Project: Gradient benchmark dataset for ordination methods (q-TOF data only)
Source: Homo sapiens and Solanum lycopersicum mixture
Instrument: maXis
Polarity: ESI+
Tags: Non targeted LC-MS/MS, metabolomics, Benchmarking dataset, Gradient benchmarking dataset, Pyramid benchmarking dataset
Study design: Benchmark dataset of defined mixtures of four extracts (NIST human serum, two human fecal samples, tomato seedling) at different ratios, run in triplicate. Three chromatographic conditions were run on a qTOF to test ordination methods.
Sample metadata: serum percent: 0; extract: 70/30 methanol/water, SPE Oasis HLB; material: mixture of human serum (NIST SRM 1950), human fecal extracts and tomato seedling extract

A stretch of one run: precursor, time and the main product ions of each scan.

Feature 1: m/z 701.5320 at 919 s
323.2546 6
341.2458 4
342.2452 3
359.0269 4
401.2662 100
402.2690 15
403.2740 4
417.2578 6
418.2726 4
427.2558 5
495.2682 6
641.5089 21
642.5092 4
642.5449 4
669.4932 5
698.5281 10
699.5133 12
701.5302 61

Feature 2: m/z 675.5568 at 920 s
135.1192 7
147.1179 5
149.1324 7
161.1313 7
195.1371 5
201.1595 6
215.1808 8
247.1688 9
247.2390 6
261.1838 9
265.2527 7
283.2618 6
321.2551 9
339.2667 16
357.2778 100
358.2820 27
435.2799 7
590.4740 7

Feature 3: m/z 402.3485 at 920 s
115.9630 8
121.0660 10
136.0507 19
137.0590 100
138.0665 17
150.0651 16
163.0779 10
177.0909 98
191.1050 17
222.0192 12
262.0486 10
264.0396 9
271.1064 12
278.0796 13
280.0819 13
352.6848 11
353.6747 8
402.3474 31

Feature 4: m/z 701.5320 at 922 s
125.0190 2
299.2357 1
323.2543 7
324.2584 1
401.2654 100
402.2695 25
403.2744 4
495.2646 1
599.4990 3
600.5004 1
641.5088 1
698.5385 5
699.5468 3
701.5312 77

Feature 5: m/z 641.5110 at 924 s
145.0552 4
283.2485 3
323.2530 10
325.3293 3
341.2414 6
342.2384 3
641.5119 100

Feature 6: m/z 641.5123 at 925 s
107.0861 2
109.0991 2
123.0423 2
323.2561 9
338.1658 2
341.2447 6
342.2552 3
353.2364 2
641.5116 100

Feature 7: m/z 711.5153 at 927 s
349.2332 6
439.2047 15
440.2047 11
495.2655 100
496.2678 43
497.2760 9
551.3256 79
552.3321 41
553.3460 8
607.3924 47
608.3898 45
609.3968 9
641.5231 5
651.5004 9
663.4526 37
664.4547 30
665.4639 9
711.5135 34

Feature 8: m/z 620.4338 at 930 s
289.9436 4
291.9399 4
331.9528 10
351.9586 6
353.9542 4
393.9697 20
395.9660 4
413.9758 14
415.9712 14
455.9874 22
457.9804 7
475.9917 23
477.9885 40
478.9867 4
540.0057 100
541.0099 10
558.0160 34
620.4295 8

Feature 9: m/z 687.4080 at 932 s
685.4348 100

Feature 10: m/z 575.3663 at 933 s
109.1032 8
124.0049 7
155.0711 5
196.0487 6
209.0538 76
210.0562 6
252.2696 7
334.2422 48
335.2503 8
352.2532 12
475.3498 100
476.3543 27
477.3532 6
493.3524 5
516.3789 5
558.4542 5
573.4553 4
575.3719 7

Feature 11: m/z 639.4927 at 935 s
121.0632 5
145.1097 6
151.1501 6
277.2503 4
321.2383 32
322.2470 11
323.2488 8
347.1917 5
365.2533 5
475.3539 13
575.3770 6
637.4760 4
639.4933 100

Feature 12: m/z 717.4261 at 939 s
339.2650 7
402.2876 19
414.3011 7
416.3028 12
441.2197 12
481.2527 6
497.2787 38
655.3859 9
657.5071 10
669.4040 86
670.4115 56
671.4308 11
687.4139 12
702.4033 100
703.4034 41
704.3959 9
715.5563 21
717.4263 11

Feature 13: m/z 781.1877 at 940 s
146.9821 11
167.0540 15
184.0725 17
223.0606 13
224.0615 10
285.0253 12
299.0631 10
301.0598 24
355.0696 26
356.0749 10
357.0664 16
359.0320 23
361.0291 20
373.0967 12
486.2657 9
779.5491 10
779.5955 10
781.1885 100

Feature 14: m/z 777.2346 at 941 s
223.0637 31
225.0439 9
281.0499 11
285.0081 23
299.0619 52
300.0631 11
355.0707 100
356.0692 38
357.0718 20
359.0280 41
360.0277 15
361.0255 13
371.1012 25
372.1005 10
373.0950 11
429.0912 20
430.0899 11
445.1206 8

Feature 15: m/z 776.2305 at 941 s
167.0569 15
223.0632 34
224.0666 7
225.0431 15
281.0508 11
285.0106 23
299.0611 49
300.0616 12
355.0694 100
356.0709 29
357.0673 13
359.0278 40
360.0262 11
361.0261 7
371.1007 24
372.1017 7
429.0888 22
430.0922 7

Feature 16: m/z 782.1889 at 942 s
184.0730 9
223.0611 10
225.0625 8
285.0131 5
287.0048 7
299.0600 8
301.0590 10
355.0696 12
356.0698 10
357.0699 19
358.0605 8
359.0316 7
359.0638 6
361.0243 9
362.0314 4
373.0958 9
431.0836 6
782.1892 100

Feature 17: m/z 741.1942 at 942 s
167.0524 19
225.0454 21
239.0948 31
281.0516 15
285.0082 13
299.0604 87
300.0631 28
301.0606 15
344.9762 12
355.0741 19
359.0276 42
360.0285 13
415.0409 17
416.0358 11
461.2904 26
462.2940 11
647.4147 15
739.5452 100

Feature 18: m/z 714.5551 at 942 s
133.0948 9
175.1499 10
224.1255 7
321.2564 14
322.2560 8
339.2631 34
414.3006 50
415.3032 20
416.3004 12
497.2798 13
583.3156 8
647.4188 7
662.3271 8
669.4037 57
670.4060 18
687.4147 13
702.4031 100
703.4091 30

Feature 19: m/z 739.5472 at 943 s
149.0427 9
167.0573 15
225.0426 6
239.0953 9
281.0524 5
299.0605 42
300.0604 8
344.9765 6
355.0719 6
359.0292 26
415.0392 8
454.2926 12
461.2882 38
462.2891 6
637.5111 5
736.5523 9
737.5495 10
739.5498 100

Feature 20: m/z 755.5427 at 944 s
109.1045 7
117.0704 6
182.0563 9
184.0724 45
187.1359 7
325.2183 8
347.1805 14
348.1863 11
358.2782 8
393.2639 6
401.2685 6
476.2776 5
583.3298 6
639.3998 6
653.5174 7
695.4412 6
753.4549 5
755.5435 100

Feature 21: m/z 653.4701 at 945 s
95.0382 6
193.0797 7
220.1392 6
277.2404 5
281.1467 6
299.2611 7
373.2334 100
374.2427 15
375.2448 6
401.2693 6
463.2895 6
593.4625 6
653.4706 57

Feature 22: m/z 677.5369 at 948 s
189.1342 5
240.9619 5
283.2431 6
323.2514 12
357.2437 5
377.2102 9
377.2643 100
378.2664 19
439.2120 8
493.2672 5
495.2687 13
551.3249 15
607.4014 7
617.5038 9
618.5182 6
675.4275 6
675.5115 9
677.5320 71

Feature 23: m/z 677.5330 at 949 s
323.2523 6
377.2657 100
378.2689 18
379.2767 3
493.2473 7
495.2658 8
549.3090 9
550.3101 3
551.3141 3
551.3392 3
575.4987 3
605.3726 10
606.3777 3
607.3878 5
617.5132 3
661.4534 3
662.4500 3
677.5340 63

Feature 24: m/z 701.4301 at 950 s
119.0843 1
133.1043 2
135.0811 2
225.2256 1
286.1384 1
299.0684 1
301.2548 3
312.2199 1
401.2663 1
403.2774 1
417.2713 1
639.4930 1
641.4856 1
643.5278 6
671.3758 2
699.4524 1
699.5327 5
701.4290 100

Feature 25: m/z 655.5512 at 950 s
95.0505 3
113.0601 22
161.1280 3
236.8968 2
259.2339 3
277.2522 100
278.2557 17
295.1132 3
295.2639 61
296.2634 13
375.2438 3
653.5148 12

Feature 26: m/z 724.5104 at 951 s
439.1994 4
493.2370 4
495.2697 10
496.2722 5
549.3101 9
551.3208 10
552.3408 5
605.3801 16
606.3700 4
607.3907 12
661.4336 11
662.4435 7
663.4484 6
679.4406 7
680.4527 7
685.4365 100
686.4337 28
687.4410 5

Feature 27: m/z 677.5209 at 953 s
125.0211 7
323.2539 7
377.2650 100
378.2692 19
379.2714 5
401.2654 20
437.1855 5
439.2062 5
493.2499 11
495.2639 10
511.2575 8
549.3071 14
551.3353 4
567.3238 6
575.4999 6
605.3697 13
661.4333 7
675.5560 4

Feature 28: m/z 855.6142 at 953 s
163.0682 5
195.1006 6
291.2258 5
515.3179 11
516.3249 7
855.6115 100

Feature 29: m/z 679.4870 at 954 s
377.2657 100
378.2710 24
383.1347 9
401.2676 49
402.2716 12
439.2008 21
493.2498 20
494.2610 11
495.2612 25
511.2583 26
549.3121 20
551.3302 19
567.3272 17
605.3753 19
607.3840 15
677.4677 10
677.5258 62
679.4957 35

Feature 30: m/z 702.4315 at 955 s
175.1480 2
205.1946 2
255.1186 2
279.1286 2
403.2849 16
417.2609 6
418.2680 3
641.5132 3
642.5244 2
643.5469 3
645.3773 4
671.3813 2
672.3838 2
699.5319 7
700.5455 7
702.4327 100

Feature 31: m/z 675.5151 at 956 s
109.1010 6
295.2734 5
321.2373 66
322.2427 22
377.2631 100
378.2677 35
383.1345 8
401.2625 19
493.2504 8
511.2691 5
573.4866 14
617.5010 16
671.5201 6
672.3895 61
672.5270 38
673.3965 20
673.5383 27
675.5139 90

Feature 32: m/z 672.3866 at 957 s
158.0828 5
201.1605 9
215.1872 7
277.2513 13
295.2365 6
309.2376 5
321.2466 23
322.2431 4
339.2711 7
377.2649 40
378.2657 11
414.3015 9
611.4989 8
612.5059 4
613.4908 4
617.5032 9
670.6083 4
672.3847 100

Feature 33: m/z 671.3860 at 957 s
158.0804 2
215.1716 2
226.9539 1
277.2536 3
278.2491 2
295.2552 1
304.1913 1
309.2438 1
321.2390 3
339.2617 3
340.2678 1
377.2307 1
377.2639 3
414.3013 4
415.3042 1
669.1797 1
669.5198 1
671.3834 100

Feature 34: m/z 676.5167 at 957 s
317.2481 5
321.2395 58
322.2419 12
323.2503 7
377.2625 100
378.2702 35
401.2728 17
403.2820 8
495.2578 14
511.2650 8
549.3154 10
574.4835 6
617.5099 10
618.5146 12
623.3832 7
661.4331 6
673.3904 15
676.5206 50

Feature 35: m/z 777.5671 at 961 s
175.1336 4
355.0694 5
356.0769 5
359.0403 3
359.2365 6
359.2626 6
360.2556 6
401.2645 100
402.2689 24
499.3200 3
639.4905 10
640.4457 3
640.4842 4
717.5501 4
775.5469 4
777.5656 74

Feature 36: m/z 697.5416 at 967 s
109.1031 5
159.1162 7
215.1802 4
318.2063 5
335.2496 6
339.2719 5
345.2318 9
359.2432 6
387.1494 4
414.2948 7
417.2527 8
445.2842 5
615.3124 4
627.4825 11
637.4185 4
639.4995 9
695.5208 22
697.5374 100

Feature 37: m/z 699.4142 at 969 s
181.0843 7
265.1459 5
321.2505 4
325.2082 7
335.2542 9
341.1494 4
347.2251 4
360.2530 4
401.2603 13
402.2734 7
415.2436 4
419.2650 10
551.3314 5
629.4275 4
629.4722 20
630.4805 8
697.5372 80
699.4152 100

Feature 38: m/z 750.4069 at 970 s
237.1088 2
325.2164 2
402.7606 2
693.3466 4
694.3371 2
709.3800 100
710.2498 2
710.3834 44
711.2542 2
711.3085 5
711.3785 49
712.3745 18

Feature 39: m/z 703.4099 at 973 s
483.2242 11
595.4655 2
631.3101 6
645.3687 18
646.3712 5
647.3518 5
656.3529 3
669.3766 4
670.3791 3
671.3809 100
672.3822 34
673.3806 7
685.3966 16
686.4043 5
700.4155 4
701.4300 34
701.5129 4
703.4153 30

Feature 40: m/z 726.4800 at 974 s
148.9995 3
401.2633 5
402.2605 3
535.3163 3
591.3629 13
592.3610 3
647.4194 23
648.4289 11
649.4347 4
655.4950 8
656.4670 4
656.4990 4
657.5041 3
685.3467 4
685.4361 100
686.4338 47
687.4444 11
723.5419 6

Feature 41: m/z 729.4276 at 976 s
134.9814 7
300.9947 3
453.2332 4
619.4703 12
621.4969 4
647.3866 3
647.4231 8
648.4200 8
683.4180 16
684.4118 4
685.3036 3
685.4342 100
686.4362 79
687.4368 16
688.4511 5
709.4540 5
727.4366 4
729.4277 83

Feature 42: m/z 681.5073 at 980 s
125.0178 4
206.1626 4
233.1529 4
341.2494 5
401.2650 100
402.2696 33
403.2795 15
480.2267 3
495.2604 9
551.3263 9
552.3528 3
607.3925 3
608.3845 4
621.4025 4
621.4749 13
622.4885 9
681.5040 86

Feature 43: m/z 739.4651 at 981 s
299.2350 3
345.2363 5
401.2103 4
401.2670 51
402.2748 10
591.3510 3
621.4773 3
647.4279 5
681.5061 100
682.5059 42
683.5084 14
683.5485 14
736.5530 7
737.5026 4

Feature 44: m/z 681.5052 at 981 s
125.0222 3
341.2409 1
401.1899 1
401.2648 100
402.2684 25
403.2722 4
579.4730 2
621.4863 1
681.5046 80

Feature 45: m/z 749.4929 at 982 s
125.0174 3
325.2133 3
335.1672 1
373.1824 2
401.2642 75
402.2688 14
579.4659 2
621.4899 2
681.5056 100
682.4297 3
682.5103 43
683.5101 8
684.5106 1
684.5464 2
709.3846 7
710.3829 4
711.3740 4
712.3820 2

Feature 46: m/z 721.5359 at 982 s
107.0779 6
113.0568 8
123.0424 5
148.9974 11
301.2433 8
302.2608 8
353.0984 6
367.1848 5
439.1922 11
445.2918 46
446.2843 8
495.2673 5
551.3270 8
607.3892 9
608.3909 7
670.4370 8
718.5793 6
721.5344 100

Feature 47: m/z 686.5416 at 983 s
109.1026 7
137.1333 7
258.2281 6
323.2544 32
385.2690 15
386.2802 6
401.2646 26
402.2686 36
403.2709 23
404.2883 7
414.2912 6
625.5026 12
626.5198 6
682.5011 6
683.5118 52
684.5184 21
684.5516 21
686.5369 100

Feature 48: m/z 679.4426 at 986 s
125.0221 5
321.1994 4
382.3391 4
401.2640 100
402.2688 16
413.1713 4
495.2737 7
551.3299 10
607.3525 4
607.3844 5
621.4862 31
622.4905 15
677.4756 4

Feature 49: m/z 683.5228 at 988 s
169.0397 6
321.2093 5
321.2398 57
322.2477 19
333.2343 8
335.2508 5
401.2671 43
402.2658 15
495.2557 6
551.3303 9
615.4941 15
616.4995 6
621.4889 6
623.4976 15
624.4970 6
669.4926 6
681.5079 29
683.5227 100

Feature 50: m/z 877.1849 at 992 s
136.9993 6
285.0426 8
286.0401 6
359.0551 34
360.0615 18
361.0478 11
433.0728 32
434.0766 10
435.0777 8
467.1039 48
468.1013 12
469.0965 11
541.1211 100
542.1213 65
543.1159 22
615.1344 13
617.1376 8
670.3862 6

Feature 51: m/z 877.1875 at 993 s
211.0259 6
359.0531 39
433.0730 29
434.0796 9
435.0724 6
467.1024 42
468.1084 15
469.1040 7
541.0544 6
541.1207 100
542.1207 41
543.1190 18
544.1205 5
615.1403 18
616.1349 13
874.1689 5
875.1913 8
875.4641 5

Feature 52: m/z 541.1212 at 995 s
149.0427 6
167.0563 7
181.0776 5
209.0812 5
256.2661 37
267.1308 5
282.2781 6
284.2921 7
300.0698 5
311.2924 20
312.3108 5
541.1182 100

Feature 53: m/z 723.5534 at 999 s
123.0436 4
165.0880 4
208.9888 4
342.1797 3
361.2709 8
362.2720 7
445.2202 3
445.2889 36
446.2975 13
496.2535 3
591.3647 3
607.3868 6
647.4301 3
685.3214 4
685.4364 37
686.4383 8
721.5299 3
723.5525 100

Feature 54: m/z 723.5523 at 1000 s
361.2718 10
362.2810 2
439.1928 1
445.2905 36
446.2945 10
447.2917 2
495.2704 1
551.3379 1
608.4088 1
647.4370 1
663.4492 1
663.5344 2
685.4294 12
686.4401 4
720.4380 1
721.5119 1
721.5535 2
723.5510 100

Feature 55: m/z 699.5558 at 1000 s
159.1210 5
203.1942 5
303.2681 7
321.2783 6
337.2670 9
359.2553 14
405.2962 5
641.5045 9
643.5076 8
696.5632 6
697.5279 10
697.5881 11
699.5547 100

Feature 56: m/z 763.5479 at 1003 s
101.0753 7
158.1159 5
364.2867 5
401.2645 34
402.2674 6
403.2893 7
699.5485 12
703.5381 7
760.5014 6
761.5627 6
763.5474 100

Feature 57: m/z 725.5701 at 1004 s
97.1018 2
123.0448 2
361.2699 7
363.2880 2
445.2115 2
445.2919 11
446.2877 3
549.2950 2
657.5005 3
663.5391 2
665.5483 2
685.3600 5
685.4346 65
686.4399 19
687.4435 3
722.5682 2
723.5493 38
725.5641 100

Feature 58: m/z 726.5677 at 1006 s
362.2621 3
363.2871 12
367.1768 3
375.2433 3
377.2735 4
411.1936 2
473.2031 3
535.2860 2
657.5075 9
658.5015 4
659.4953 2
665.5471 5
685.4366 64
686.4339 26
687.4498 5
723.5542 25
724.5583 19
726.5707 100

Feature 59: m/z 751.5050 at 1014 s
148.9967 5
309.1682 5
313.2053 4
401.2656 40
402.2685 8
403.2761 15
582.4929 6
623.4116 5
623.5004 13
624.4834 6
683.4631 10
683.5190 100
684.5251 41
685.5304 9
686.5259 4
709.3875 5
749.4434 5

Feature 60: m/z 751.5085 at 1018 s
125.0203 2
148.9990 1
327.2196 1
401.2643 75
402.2686 18
403.2030 1
403.2710 4
683.5198 100
684.5239 42
685.5250 8

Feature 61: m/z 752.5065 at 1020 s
97.0657 1
299.2365 1
327.2286 1
373.1903 1
401.2674 74
402.2690 19
403.2663 5
404.2738 2
623.4974 1
657.4828 1
683.3984 1
683.5225 100
684.3823 1
684.4227 2
684.5268 33
685.5239 11
686.5316 1
709.3666 2
